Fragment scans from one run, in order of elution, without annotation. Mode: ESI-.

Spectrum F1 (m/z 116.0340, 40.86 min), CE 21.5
strong (>30%): 99.9243
medium (5-30%): 100.9244 70.0493 70.0450

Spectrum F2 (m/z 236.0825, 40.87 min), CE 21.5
strong (>30%): 178.0402 176.0242 71.0711
medium (5-30%): 236.0832 219.8575 200.8521 199.8504 190.9282 174.0088 134.8943 108.0714 107.9261 103.9185 91.9298 88.1023 71.0746 71.0642

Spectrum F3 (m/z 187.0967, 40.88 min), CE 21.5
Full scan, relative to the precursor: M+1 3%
strong (>30%): 187.0968 125.0958
medium (5-30%): 158.8921 70.9249
weak (<5%): 169.0861 159.8929 143.8978 143.0704 142.8970 129.0549 126.0991 115.9194 99.9244 97.0640 64.0711 59.0125

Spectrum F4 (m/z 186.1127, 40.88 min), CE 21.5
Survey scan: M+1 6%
strong (>30%): 186.1125 125.0958
medium (5-30%): 158.8920
weak (<5%): 142.8966 142.0945 89.8745 66.9992 61.9414

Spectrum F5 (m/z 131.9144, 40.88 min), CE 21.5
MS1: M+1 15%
strong (>30%): 115.9193
medium (5-30%): 100.9321 99.9242

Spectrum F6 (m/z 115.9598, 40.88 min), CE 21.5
strong (>30%): 99.9243
medium (5-30%): 115.9601
weak (<5%): 100.9244

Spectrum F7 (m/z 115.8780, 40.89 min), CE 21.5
strong (>30%): 99.9243
medium (5-30%): 115.8808

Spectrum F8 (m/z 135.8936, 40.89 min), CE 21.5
strong (>30%): 135.8934
weak (<5%): 108.8978 92.0490

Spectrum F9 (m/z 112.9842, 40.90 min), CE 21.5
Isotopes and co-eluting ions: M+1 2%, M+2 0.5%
strong (>30%): 68.9942
medium (5-30%): 112.9842

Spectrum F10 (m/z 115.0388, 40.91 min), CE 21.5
strong (>30%): 99.9243
medium (5-30%): 97.9300
weak (<5%): 71.0711 68.9941

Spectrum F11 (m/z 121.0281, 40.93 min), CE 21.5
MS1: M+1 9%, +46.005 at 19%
strong (>30%): 121.0282
medium (5-30%): 94.0281

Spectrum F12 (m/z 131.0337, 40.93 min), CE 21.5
strong (>30%): 113.9248 87.0436
medium (5-30%): 131.0340 99.9242 98.9376 85.0642 69.8920 69.8878
weak (<5%): 127.8720 85.0282 61.0066

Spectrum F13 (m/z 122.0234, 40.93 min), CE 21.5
strong (>30%): 122.0232 94.0284
medium (5-30%): 95.0125

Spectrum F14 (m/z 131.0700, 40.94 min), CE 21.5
strong (>30%): 113.9249 87.0437
medium (5-30%): 131.0700 113.0222 99.9244 98.9375 85.0644 71.0643
weak (<5%): 118.9729 84.8992

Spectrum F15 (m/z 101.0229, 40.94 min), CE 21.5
strong (>30%): 71.0746 71.0715 71.0662

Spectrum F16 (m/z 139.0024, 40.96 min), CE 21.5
strong (>30%): 139.0025 111.0074 71.0411
medium (5-30%): 73.9322 57.9549

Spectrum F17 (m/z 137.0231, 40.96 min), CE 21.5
strong (>30%): 137.0231 93.0330

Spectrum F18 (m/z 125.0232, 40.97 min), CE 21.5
strong (>30%): 125.0232 71.0753 71.0721 71.0674
medium (5-30%): 81.0330 66.9228

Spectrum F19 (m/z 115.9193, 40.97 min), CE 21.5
strong (>30%): 115.9193
medium (5-30%): 99.9244
weak (<5%): 70.2639

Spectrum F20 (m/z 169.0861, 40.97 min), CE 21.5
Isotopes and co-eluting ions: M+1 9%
strong (>30%): 169.0860 125.0958
medium (5-30%): 125.0595 97.0644 70.0820 70.0778
weak (<5%): 134.8932 123.0802

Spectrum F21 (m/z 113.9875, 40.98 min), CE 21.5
strong (>30%): 97.9298 69.9976 68.9941
medium (5-30%): 113.9874 111.1192 70.0283 59.0486

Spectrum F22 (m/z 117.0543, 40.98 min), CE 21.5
strong (>30%): 99.9243
medium (5-30%): 100.9245 73.0280
weak (<5%): 71.0713

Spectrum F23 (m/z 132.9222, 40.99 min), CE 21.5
strong (>30%): 115.9193
medium (5-30%): 132.9221 100.9321
weak (<5%): 116.9194

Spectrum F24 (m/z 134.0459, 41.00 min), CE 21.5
strong (>30%): 134.0459 116.9194
medium (5-30%): 117.9176 101.9323
weak (<5%): 117.9242 115.9189 99.9242

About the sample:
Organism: Solanum lycopersicum
MS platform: Thermo Q Exactive Plus Orbitrap
Preparation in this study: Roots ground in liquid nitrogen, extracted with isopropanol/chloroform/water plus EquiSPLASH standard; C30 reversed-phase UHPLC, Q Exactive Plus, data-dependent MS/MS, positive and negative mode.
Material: roots
Treatment: control (no waterlogging)
Strain: Moneymaker
Method: C30 reversed phase, negative mode
Extract: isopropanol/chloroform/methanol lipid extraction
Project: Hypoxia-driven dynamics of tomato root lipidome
